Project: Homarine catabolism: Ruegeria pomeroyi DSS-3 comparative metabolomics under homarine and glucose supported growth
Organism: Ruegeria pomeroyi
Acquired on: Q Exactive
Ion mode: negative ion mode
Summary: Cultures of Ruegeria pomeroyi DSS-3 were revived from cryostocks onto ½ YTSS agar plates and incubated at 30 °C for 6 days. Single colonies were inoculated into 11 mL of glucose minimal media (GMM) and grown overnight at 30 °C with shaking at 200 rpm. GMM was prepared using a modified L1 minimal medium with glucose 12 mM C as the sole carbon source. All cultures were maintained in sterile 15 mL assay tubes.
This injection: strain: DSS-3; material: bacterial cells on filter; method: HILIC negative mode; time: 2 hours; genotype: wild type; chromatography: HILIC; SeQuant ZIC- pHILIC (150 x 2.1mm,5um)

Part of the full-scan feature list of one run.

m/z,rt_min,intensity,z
80.9640,21.60,4.7e5,-
132.0557,21.63,8.5e5,-
82.0286,21.63,5.2e5,-
91.0290,21.78,7.5e5,-
81.0446,21.78,4.7e5,-
92.0242,21.78,4.7e5,-
122.0349,21.79,5.4e5,-
82.0286,21.92,4.7e5,-
61.9871,21.99,8.2e5,-
131.0353,22.02,5.2e5,-
80.9639,22.02,5.2e5,-
105.0446,22.02,5.0e5,-
120.0556,22.02,4.9e5,-
132.0557,22.04,1.1e6,-
90.9701,22.04,6.2e5,-
81.0446,22.04,5.1e5,-
68.0130,22.05,9.5e5,-
92.0242,22.05,6.3e5,1
65.0133,22.05,5.7e5,-
82.0286,22.05,5.7e5,-
132.0557,22.18,9.5e5,-
81.0446,22.20,5.7e5,-
82.0286,22.36,7.4e5,-
80.9640,22.36,5.5e5,-
81.0446,22.36,5.3e5,-
82.0286,22.47,6.5e5,-
81.0446,22.47,6.4e5,-
172.9572,22.58,4.8e5,-
91.0290,22.65,9.4e5,-
90.9701,22.66,6.7e5,-
61.9871,22.74,7.6e5,-
80.9639,22.79,9.7e5,-
121.0509,22.79,4.7e5,-
80.9640,22.84,8.3e5,-
105.0446,22.84,5.9e5,-
68.0130,22.89,1.4e6,-
98.0236,22.89,5.9e5,-
66.0085,22.89,5.2e5,-
61.9871,22.92,7.5e5,-
94.9918,22.93,6.5e5,-
92.0242,22.95,8.8e5,-
132.0557,22.97,1.4e6,-
82.0286,22.97,8.3e5,-
80.9640,22.97,6.8e5,-
125.0346,22.97,5.6e5,-
118.0399,22.97,4.4e5,-
108.0192,22.98,4.5e5,-
107.0239,23.04,7.7e5,-
98.0235,23.04,6.9e5,-
131.0353,23.04,5.3e5,-
90.9701,23.11,1.1e6,-
98.0235,23.12,7.2e5,-
95.0239,23.17,7.6e5,-
107.0239,23.17,7.5e5,-
97.0395,23.19,5.4e5,-
136.0506,23.22,1.4e6,-
92.0242,23.22,1.0e6,-
98.0235,23.22,9.7e5,-
134.0350,23.22,9.2e5,-
95.0239,23.22,8.7e5,-
111.0188,23.22,5.9e5,-
137.0347,23.22,5.2e5,-
90.9702,23.34,1.2e6,-
118.0400,23.34,5.7e5,-
111.0188,23.34,5.3e5,-
107.0239,23.37,1.1e6,-
95.0239,23.37,1.1e6,-
61.9872,23.37,6.8e5,-
96.0079,23.37,5.9e5,-
130.0400,23.37,5.2e5,-
66.0085,23.39,1.0e6,-
121.0396,23.39,7.0e5,-
119.0240,23.39,5.1e5,-
82.0286,23.41,1.3e6,-
81.0446,23.41,7.4e5,-
75.0076,23.45,6.0e5,-
65.9973,23.47,9.1e5,-
97.0395,23.47,6.6e5,-
66.0085,23.48,1.0e6,-
99.0188,23.48,8.6e5,-
94.9919,23.48,7.4e5,-
113.0345,23.48,6.6e5,1
119.0240,23.48,6.0e5,-
92.0242,23.50,1.3e6,-
95.0239,23.50,1.2e6,-
125.0346,23.50,1.1e6,-
86.0235,23.50,1.0e6,-
92.0242,23.56,1.3e6,-
121.0396,23.56,9.0e5,-
97.0395,23.56,8.2e5,-
75.0075,23.56,6.9e5,-
120.0556,23.56,5.9e5,-
114.0185,23.56,5.5e5,-
65.9973,23.58,9.6e5,-
76.9868,23.63,7.6e5,-
125.0346,23.64,1.2e6,-
123.0189,23.64,5.1e5,-
94.9918,23.66,8.4e5,-
113.0345,23.71,9.8e5,-
124.0506,23.71,9.1e5,-
123.0189,23.71,8.7e5,-
105.0447,23.71,7.4e5,-
111.0552,23.71,4.7e5,-
80.9640,23.74,7.3e5,-
107.0239,23.76,2.0e6,-
95.0239,23.76,1.6e6,-
99.0188,23.76,1.4e6,-
61.9873,23.76,7.5e5,-
72.9919,23.76,7.5e5,-
97.0395,23.77,1.1e6,-
81.0446,23.77,9.1e5,-
124.0505,23.77,8.7e5,-
76.9868,23.80,1.4e6,-
145.0511,23.80,1.0e6,-
106.0399,23.82,7.0e6,-
107.0352,23.82,2.2e6,-
92.0242,23.82,1.8e6,-
125.0346,23.82,1.7e6,-
86.0235,23.82,1.6e6,-
66.0085,23.82,1.5e6,-
132.0557,23.82,1.5e6,-
65.9973,23.82,1.4e6,-
119.0240,23.82,1.1e6,-
150.0664,23.82,7.7e5,-
131.0354,23.82,5.9e5,-
116.0243,23.82,4.7e5,-
110.0352,23.83,8.4e5,-
133.0509,23.87,5.2e5,-
95.0239,23.88,1.8e6,-
99.0188,23.88,1.5e6,-
96.0079,23.88,1.3e6,-
105.0447,23.88,9.4e5,-
124.0506,23.88,9.3e5,-
162.0665,23.88,6.4e5,-
127.0503,23.88,5.8e5,-
80.9640,23.96,9.1e5,-
138.0663,23.96,5.0e5,-
97.0395,23.98,1.3e6,-
115.0138,23.98,4.4e5,-
99.0188,24.01,1.6e6,-
80.9640,24.01,9.4e5,-
110.0236,24.01,5.2e5,-
95.0239,24.02,2.1e6,-
125.0346,24.02,1.9e6,-
76.9868,24.02,1.8e6,-
96.0079,24.02,1.6e6,-
132.0557,24.02,1.5e6,-
81.0446,24.02,9.9e5,-
160.0508,24.02,5.5e5,-
66.0086,24.04,1.5e6,-
93.0082,24.04,1.0e6,1
124.0506,24.04,9.9e5,-
121.0509,24.04,6.1e5,-
90.9702,24.09,1.1e6,-
80.9640,24.13,1.0e6,-
81.0446,24.13,9.6e5,-
82.0286,24.15,2.1e6,-
111.0553,24.15,6.7e5,-
154.0614,24.15,4.9e5,-
61.9871,24.16,9.7e5,-
120.0556,24.16,7.2e5,-
149.0460,24.16,7.1e5,1
90.0086,24.16,6.2e5,-
76.0028,24.16,5.9e5,-
109.0396,24.18,7.4e6,1
122.0349,24.18,3.8e6,-
91.0290,24.18,2.9e6,-
107.0239,24.18,2.7e6,-
92.0242,24.18,2.5e6,-
90.9702,24.18,1.3e6,-
93.0082,24.18,1.2e6,-
164.0458,24.18,1.2e6,-
94.9919,24.18,9.0e5,-
85.0031,24.18,7.5e5,-
118.0400,24.18,6.8e5,-
130.0401,24.18,6.1e5,-
178.0615,24.18,5.3e5,-
87.0076,24.18,4.7e5,-
83.0239,24.20,8.8e6,-
136.0507,24.20,3.0e6,-
148.0507,24.20,2.2e6,-
134.0350,24.20,1.9e6,1
121.0397,24.20,1.6e6,-
80.9640,24.20,1.2e6,-
140.0456,24.20,1.1e6,-
163.0618,24.20,1.0e6,-
105.0447,24.20,9.5e5,-
166.0615,24.20,8.5e5,-
175.0619,24.20,8.5e5,-
146.0351,24.20,6.7e5,-
135.0190,24.20,6.6e5,-
133.0397,24.20,5.7e5,1
176.0459,24.20,4.7e5,-
191.0569,24.20,4.4e5,-
107.0355,24.23,1.4e6,-
72.9919,24.24,1.3e6,-
105.0446,24.26,9.6e5,-
76.9868,24.33,2.2e6,-
114.0186,24.33,1.3e6,-
155.0454,24.33,5.9e5,-
